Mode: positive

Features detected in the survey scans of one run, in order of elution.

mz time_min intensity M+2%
531.372 13.44 3.1e1 -
186.968 13.46 2.8e1 -
336.322 13.46 2.1e1 -
541.183 13.47 4.3e1 -
540.186 13.47 3.3e1 -
491.144 13.48 2.0e1 -
448.242 13.49 3.7e1 -
537.168 13.50 2.7e1 -
223.983 13.50 1.9e1 -
541.174 13.50 5.1e1 -
270.093 13.50 4.6e1 -
115.962 13.50 2.9e1 -
245.874 13.50 1.7e1 -
580.201 13.50 1.6e1 -
443.324 13.52 4.4e1 -
113.010 13.52 2.2e1 -
241.877 13.52 2.2e1 -
531.376 13.52 1.5e1 -
965.508 13.53 3.8e1 -
110.015 13.53 3.0e1 -
509.270 13.54 2.9e1 -
483.258 13.55 7.2e1 -
531.263 13.55 2.7e1 -
157.082 13.55 2.2e1 -
290.602 13.56 2.7e1 -
966.524 13.57 1.7e1 -
138.974 13.57 1.6e1 -
536.175 13.58 2.8e1 -
492.253 13.58 1.7e1 -
300.965 13.58 1.5e1 -
302.969 13.59 5.6e1 -
578.182 13.59 3.7e1 -
527.221 13.60 2.4e1 -
270.087 13.61 5.3e1 -
110.016 13.61 2.5e1 -
506.247 13.61 7.5e1 -
466.253 13.61 4.8e1 -
140.991 13.61 4.5e1 -
158.959 13.61 2.6e1 -
506.240 13.62 7.5e1 -
541.166 13.62 4.3e1 -
290.605 13.62 2.8e1 -
141.991 13.62 1.5e1 -
965.526 13.63 3.7e1 -
491.262 13.63 2.9e1 -
271.087 13.63 2.1e1 -
639.104 13.63 1.8e1 -
291.600 13.63 1.7e1 -
142.984 13.63 1.6e1 -
417.232 13.64 6.4e1 -
139.986 13.64 6.3e1 -
184.981 13.64 5.5e1 -
100.006 13.64 1.4e1 -
223.979 13.65 2.2e1 -
154.961 13.65 1.9e1 -
113.010 13.66 2.6e1 -
143.957 13.67 5.9e1 -
115.963 13.68 2.7e1 -
142.990 13.68 1.6e1 -
115.960 13.69 2.5e1 -
291.599 13.70 1.4e1 -
487.341 13.71 2.0e1 -
263.234 13.72 2.8e1 -
138.973 13.74 1.7e1 -
607.187 13.74 1.6e1 -
457.225 13.75 4.4e1 -
336.317 13.76 7.3e1 -
165.984 13.76 2.2e1 -
241.883 13.76 1.9e1 -
157.081 13.76 1.9e1 -
100.007 13.76 1.7e1 -
158.957 13.76 1.7e1 -
376.311 13.77 3.9e1 -
223.979 13.77 2.6e1 -
223.983 13.77 2.7e1 -
607.245 13.77 1.9e1 -
154.965 13.77 1.9e1 -
491.151 13.78 2.3e1 -
142.989 13.78 1.8e1 -
524.363 13.79 4.1e1 -
145.951 13.79 3.0e1 -
243.875 13.79 3.0e1 -
517.352 13.80 1.7e1 -
417.234 13.81 5.3e1 -
457.219 13.81 4.1e1 -
399.301 13.83 3.4e1 -
158.960 13.83 2.5e1 -
101.068 13.83 2.3e1 -
243.879 13.83 3.8e1 -
263.230 13.83 3.5e1 -
473.339 13.84 3.2e1 -
184.982 13.85 5.8e1 -
280.259 13.86 3.5e1 -
138.981 13.87 2.0e1 -
110.015 13.87 2.0e1 -
140.993 13.88 5.2e1 -
112.513 13.88 3.3e1 -
115.961 13.88 2.9e1 -
385.285 13.88 4.5e1 -
452.392 13.89 1.6e1 -
341.256 13.90 3.4e1 -
186.978 13.90 3.3e1 -
113.012 13.92 2.9e1 -
145.954 13.92 2.6e1 -
223.982 13.92 2.4e1 -
184.979 13.93 7.8e1 -
101.501 13.93 1.4e1 -
141.977 13.94 3.4e1 -
443.317 13.94 2.0e1 -
100.010 13.95 1.9e1 -
115.961 13.97 3.6e1 -
454.432 13.97 1.6e1 -
142.989 13.99 1.8e1 -
243.875 14.01 3.3e1 -
143.957 14.02 6.7e1 -
244.881 14.02 1.4e1 -
115.965 14.03 2.9e1 -
141.950 14.03 2.3e1 -
531.368 14.03 1.7e1 -
140.992 14.04 4.4e1 -
311.242 14.04 1.7e1 -
184.982 14.05 6.3e1 39
575.398 14.05 2.2e1 -
284.904 14.05 1.7e1 -
337.265 14.06 3.0e1 -
145.954 14.06 2.5e1 -
111.517 14.09 5.6e1 -
143.955 14.09 5.4e1 -
100.006 14.09 1.7e1 -
117.958 14.10 1.5e1 -
494.452 14.10 1.5e1 -
142.989 14.10 2.6e1 -
143.063 14.10 1.7e1 -
619.422 14.10 1.5e1 -
241.877 14.10 1.5e1 -
223.985 14.11 3.5e1 -
263.235 14.11 1.8e1 -
157.079 14.12 2.6e1 -
457.216 14.12 2.4e1 -
101.065 14.13 2.4e1 -
144.974 14.13 1.7e1 -
454.433 14.13 1.5e1 -
443.318 14.14 2.8e1 -
101.008 14.14 1.6e1 -
594.594 14.14 1.4e1 -
352.310 14.15 5.2e1 -
113.960 14.15 2.2e1 -
506.456 14.15 1.5e1 -
520.475 14.15 1.4e1 -
333.142 14.16 3.5e1 -
141.983 14.16 3.1e1 -
353.319 14.16 2.1e1 -
606.588 14.16 1.5e1 -
540.529 14.16 1.5e1 -
223.981 14.17 2.6e1 -
566.546 14.18 1.8e1 -
338.148 14.18 1.7e1 -
110.015 14.18 1.5e1 -
550.517 14.18 1.4e1 -
541.177 14.19 2.9e1 -
540.193 14.19 2.5e1 -
576.540 14.19 2.3e1 -
115.961 14.19 2.1e1 -
100.010 14.19 2.0e1 -
478.445 14.19 1.5e1 -
145.949 14.20 2.4e1 -
302.963 14.20 1.5e1 -
271.084 14.21 2.4e1 -
157.080 14.21 2.4e1 -
575.398 14.21 2.4e1 -
466.415 14.21 2.1e1 -
480.440 14.21 1.9e1 -
546.480 14.21 1.4e1 -
165.980 14.22 1.8e1 -
965.515 14.22 1.4e1 -
506.251 14.23 6.7e1 -
184.985 14.23 6.1e1 -
141.979 14.23 4.1e1 -
527.229 14.23 2.7e1 -
570.457 14.23 1.7e1 -
492.445 14.23 1.6e1 -
182.961 14.24 4.4e1 -
141.955 14.24 2.1e1 -
101.505 14.24 1.4e1 -
448.239 14.25 7.3e1 -
733.430 14.25 4.3e1 -
663.451 14.25 1.4e1 -
243.879 14.26 4.2e1 -
313.252 14.26 1.9e1 -
578.176 14.26 1.8e1 -
140.991 14.27 4.5e1 -
487.358 14.27 2.4e1 -
457.218 14.27 1.4e1 -
290.598 14.27 2.1e1 -
734.452 14.27 1.9e1 -
538.517 14.27 1.7e1 -
337.271 14.28 2.2e1 -
241.882 14.28 1.8e1 -
454.427 14.28 1.6e1 -
270.592 14.29 1.8e1 -
143.957 14.30 6.4e1 -
113.009 14.30 2.6e1 -
987.513 14.30 1.6e1 -
532.402 14.32 1.9e1 -
633.404 14.32 1.9e1 -
617.405 14.32 2.0e1 -
478.425 14.32 2.0e1 -
184.982 14.34 6.7e1 -
541.175 14.35 6.3e1 -
337.264 14.35 2.0e1 -
554.554 14.35 1.8e1 -
562.531 14.36 1.6e1 -
467.258 14.37 3.5e1 -
483.260 14.37 3.4e1 -
543.188 14.37 1.8e1 -
608.580 14.37 1.7e1 -
438.380 14.38 2.1e1 -
140.992 14.38 4.5e1 -
464.406 14.38 1.5e1 -
606.589 14.39 2.4e1 -
115.961 14.39 2.3e1 -
110.016 14.39 1.8e1 -
142.988 14.39 1.7e1 -
243.877 14.40 4.2e1 -
141.977 14.40 3.4e1 -
566.552 14.40 2.7e1 -
530.441 14.40 1.4e1 -
270.088 14.41 6.0e1 -
508.261 14.41 2.2e1 -
1023.448 14.41 1.4e1 -
243.884 14.42 3.9e1 -
520.478 14.42 2.2e1 -
582.573 14.43 2.1e1 -
536.180 14.43 1.8e1 -
443.320 14.43 4.2e1 -
510.466 14.43 1.7e1 -
512.504 14.43 1.5e1 -
145.950 14.44 2.5e1 -
578.555 14.44 2.3e1 -
291.602 14.44 1.7e1 -
602.557 14.44 1.4e1 -
165.984 14.45 2.8e1 -
527.229 14.45 2.8e1 -
592.567 14.45 2.3e1 -
468.434 14.45 1.7e1 -
492.442 14.46 2.7e1 -
157.079 14.46 2.2e1 -
987.492 14.46 1.7e1 -
290.602 14.47 2.2e1 -
498.483 14.47 1.6e1 -
541.186 14.48 8.0e1 -
270.091 14.48 7.0e1 -
496.483 14.48 2.4e1 -
542.180 14.48 2.3e1 -
113.012 14.49 3.4e1 -
568.569 14.49 2.7e1 -
564.533 14.49 2.6e1 -
620.592 14.49 1.8e1 -
140.993 14.49 3.8e1 -
543.178 14.49 3.3e1 -
967.532 14.49 2.1e1 -
138.972 14.49 1.9e1 -
302.969 14.50 4.7e1 -
566.561 14.50 2.3e1 -
550.510 14.50 1.8e1 -
101.005 14.50 1.6e1 -
607.156 14.50 1.5e1 -
492.439 14.51 3.6e1 -
186.975 14.51 3.0e1 -
608.586 14.51 2.3e1 -
141.950 14.51 2.1e1 -
596.597 14.52 1.5e1 -
271.090 14.53 3.3e1 -
101.069 14.53 2.7e1 -
594.584 14.53 2.6e1 -
606.568 14.53 2.3e1 -
467.267 14.54 6.8e1 -
527.226 14.54 4.6e1 -
312.255 14.54 2.5e1 -
965.500 14.54 2.1e1 -
457.233 14.54 1.9e1 -
989.528 14.54 2.1e1 -
504.442 14.54 1.7e1 -
482.449 14.55 3.1e1 -
522.482 14.55 2.9e1 -
538.532 14.55 2.4e1 -
574.503 14.55 1.7e1 -
284.907 14.55 1.6e1 -
540.187 14.56 4.2e1 -
482.459 14.56 2.8e1 -
576.532 14.56 2.6e1 -
467.260 14.57 6.0e1 -
143.958 14.57 5.6e1 -
449.254 14.57 5.0e1 -
243.883 14.57 4.5e1 -
157.078 14.57 2.5e1 -
578.185 14.57 2.2e1 -
487.346 14.57 1.6e1 -
562.508 14.58 2.4e1 -
245.872 14.58 1.8e1 -
140.989 14.59 4.2e1 -
466.430 14.59 2.7e1 -
478.436 14.59 2.2e1 -
270.588 14.59 1.7e1 -
509.475 14.59 1.4e1 -
508.257 14.60 5.6e1 -
634.612 14.60 1.8e1 -
543.189 14.60 3.6e1 -
534.482 14.60 2.9e1 -
989.501 14.60 2.2e1 -
184.985 14.61 6.3e1 -
314.271 14.61 6.0e1 -
522.497 14.61 2.4e1 -
562.531 14.61 2.3e1 -
355.267 14.61 1.5e1 -
506.245 14.62 8.2e1 -
448.242 14.62 7.4e1 -
542.187 14.62 3.1e1 -
468.450 14.62 3.0e1 -
100.009 14.62 2.0e1 -
563.521 14.62 1.7e1 -
590.556 14.62 1.7e1 -
454.432 14.63 2.1e1 -
504.454 14.63 1.9e1 -
578.546 14.64 2.5e1 -
578.171 14.64 2.1e1 -
664.664 14.64 1.7e1 -
478.426 14.65 2.3e1 -
616.571 14.65 1.7e1 -
485.274 14.65 3.8e1 -
101.072 14.65 2.7e1 -
490.427 14.65 2.2e1 -
968.535 14.65 1.8e1 -
588.531 14.65 1.7e1 -
223.982 14.66 3.0e1 -
989.495 14.66 2.5e1 -
304.968 14.66 2.3e1 -
590.549 14.67 2.1e1 -
508.257 14.68 5.8e1 -
636.285 14.68 3.2e1 -
780.236 14.68 3.0e1 -
532.472 14.68 2.4e1 -
388.138 14.68 1.9e1 -
660.638 14.68 1.8e1 -
467.265 14.69 7.2e1 -
738.367 14.69 1.6e1 -
367.619 14.70 3.6e1 -
566.557 14.71 3.1e1 -
529.245 14.71 3.1e1 -
512.509 14.71 1.8e1 -
165.988 14.71 1.7e1 -
448.248 14.71 5.2e1 -
731.415 14.71 3.6e1 -
304.972 14.71 2.1e1 -
485.275 14.72 4.2e1 -
566.545 14.72 3.2e1 -
518.456 14.72 2.9e1 -
466.419 14.72 2.9e1 -
630.578 14.72 1.8e1 -
311.251 14.73 7.0e1 -
508.481 14.73 4.0e1 -
580.563 14.73 3.3e1 -
596.612 14.73 2.2e1 -
450.273 14.73 1.5e1 -
672.640 14.73 1.4e1 -
635.605 14.73 1.4e1 -
314.272 14.74 5.8e1 -
606.576 14.74 3.0e1 -
538.526 14.75 2.9e1 -
527.215 14.75 2.9e1 -
506.454 14.76 4.2e1 -
520.467 14.76 3.8e1 -
606.588 14.76 3.2e1 -
604.558 14.76 3.0e1 -
574.523 14.76 2.3e1 -
591.576 14.76 2.1e1 -
243.878 14.76 4.5e1 -
592.570 14.76 3.7e1 -
529.231 14.76 3.3e1 -
622.609 14.76 3.1e1 -
186.979 14.76 3.0e1 -
616.555 14.76 2.0e1 -
594.584 14.77 3.3e1 -
157.082 14.77 3.0e1 -
565.547 14.77 1.7e1 -
590.559 14.78 3.1e1 -
562.521 14.78 2.8e1 -
245.883 14.78 2.4e1 -
658.611 14.78 2.1e1 -
650.639 14.78 2.1e1 -
142.987 14.78 1.9e1 -
498.492 14.78 1.8e1 -
546.486 14.79 3.0e1 -
530.467 14.79 2.5e1 -
115.960 14.79 2.3e1 -
456.452 14.79 1.5e1 -
687.113 14.80 1.8e1 -
302.974 14.81 4.3e1 -
664.648 14.81 3.0e1 -
580.212 14.81 1.9e1 -
